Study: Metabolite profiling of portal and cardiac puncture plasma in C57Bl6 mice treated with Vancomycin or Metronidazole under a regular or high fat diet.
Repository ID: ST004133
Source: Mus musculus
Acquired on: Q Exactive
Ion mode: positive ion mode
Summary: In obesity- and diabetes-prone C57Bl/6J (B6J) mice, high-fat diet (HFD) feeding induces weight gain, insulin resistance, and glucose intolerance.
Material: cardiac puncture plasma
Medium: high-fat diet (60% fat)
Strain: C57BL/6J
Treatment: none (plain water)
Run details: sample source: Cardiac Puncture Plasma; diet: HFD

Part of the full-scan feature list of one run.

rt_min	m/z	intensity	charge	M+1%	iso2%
0.34	158.026	4.2e6	1	6	4
0.35	214.088	6.4e7	1	9	4
0.35	128.142	1.3e7	1	9	-
0.35	169.169	8.7e6	1	10	-
0.35	167.153	5.4e6	1	7	-
0.35	197.200	5.0e6	1	13	-
0.35	100.111	4.7e6	1	6	-
0.35	75.099	3.4e6	-	-	-
0.35	199.216	3.1e6	1	11	7
0.35	242.257	3.1e6	1	16	-
0.35	201.231	3.8e7	1	12	1
0.35	173.200	1.4e7	1	10	1
0.35	145.169	1.2e7	1	11	-
0.35	139.122	4.9e6	1	8	-
0.40	74.096	2.0e7	-	-	-
0.40	102.127	8.8e6	-	-	-
0.45	74.096	8.1e6	-	-	-
0.51	74.096	5.2e6	-	-	-
1.20	265.001	4.1e6	1	3	-
1.49	715.615	2.8e6	-	-	-
1.52	369.349	4.7e7	1	29	4
1.52	690.612	1.3e7	1	51	-
1.52	714.612	5.5e6	-	-	-
1.54	663.448	4.8e6	1	44	10
1.58	637.300	3.2e6	1	34	8
1.60	429.370	3.2e7	1	32	5
1.60	654.326	8.7e6	1	36	-
1.62	530.366	1.0e7	1	31	5
1.62	432.329	3.0e6	1	26	5
1.63	484.251	6.2e6	1	26	5
1.64	776.508	3.1e6	1	43	12
1.66	303.229	2.9e6	1	20	-
1.69	369.349	7.3e7	1	30	4
1.69	553.331	3.4e6	1	26	6
1.70	462.303	2.3e7	1	24	4
1.70	445.276	2.2e7	1	24	4
1.70	531.350	1.0e7	1	27	7
1.70	427.266	5.7e6	1	26	3
1.70	513.339	3.7e6	1	31	7
1.70	548.376	3.0e7	1	33	7
1.71	389.266	1.1e7	1	25	-
1.71	534.360	6.4e6	1	27	6
1.71	371.255	6.2e6	1	27	3
1.71	448.288	4.0e6	1	24	4
1.71	431.261	4.0e6	-	-	-
1.72	434.272	1.1e7	1	24	4
1.72	460.287	1.1e7	1	25	-
1.72	417.245	5.4e6	-	-	-
1.72	503.318	5.2e6	1	28	7
1.73	520.345	4.6e7	1	29	6
1.73	485.308	1.4e7	1	29	6
1.73	525.300	3.9e6	1	30	-
1.73	606.417	3.1e6	1	34	9
1.74	506.329	1.5e7	1	27	5
1.74	403.230	5.5e6	1	17	3
1.74	420.256	5.4e6	1	22	4
1.74	446.271	5.2e6	1	23	-
1.74	489.303	4.2e6	1	25	7
1.74	475.287	5.5e6	1	25	5
1.74	389.214	4.6e6	1	20	-
1.74	406.241	4.5e6	1	21	4
1.74	471.292	4.1e6	1	25	-
1.75	492.313	2.1e7	1	29	5
1.75	432.256	7.7e6	1	26	-
1.75	457.276	5.9e6	-	-	-
1.76	285.204	7.7e6	1	17	-
1.76	461.271	2.8e6	-	-	-
1.76	478.298	1.5e7	1	26	4
1.76	303.214	1.1e7	1	17	2
1.76	443.261	7.8e6	1	25	-
1.76	418.240	3.9e6	1	23	-
1.76	404.224	3.7e6	1	24	-
1.77	464.282	1.3e7	1	27	4
1.77	289.199	1.2e7	1	17	2
1.77	429.245	8.0e6	1	24	-
1.77	271.188	7.3e6	1	18	-
1.77	447.256	2.9e6	1	20	-
1.78	415.229	3.2e6	1	18	-
1.79	275.183	2.4e8	1	15	2
1.79	257.173	1.6e8	1	15	1
1.79	171.100	1.3e7	1	10	-
1.79	292.209	1.1e7	1	16	-
1.79	259.188	7.4e6	1	20	-
1.79	450.267	5.6e6	-	-	-
1.79	125.095	4.7e6	1	10	-
1.79	361.255	7.2e7	1	21	3
1.79	343.245	7.2e7	1	19	3
1.79	189.111	7.2e6	1	10	-
1.80	297.165	1.4e7	1	16	-
1.80	383.237	6.9e6	1	19	-
1.80	436.251	4.4e6	1	20	5
1.80	401.214	3.2e6	1	21	-
1.80	239.162	2.8e6	1	20	-
1.81	415.208	1.1e8	1	26	4
1.81	261.168	1.1e7	1	16	-
1.81	329.229	9.5e6	1	17	-
1.81	119.085	8.5e6	1	12	-
1.81	347.240	5.4e6	1	23	-
1.81	135.080	3.5e6	1	11	-
1.82	432.235	7.3e7	1	26	4
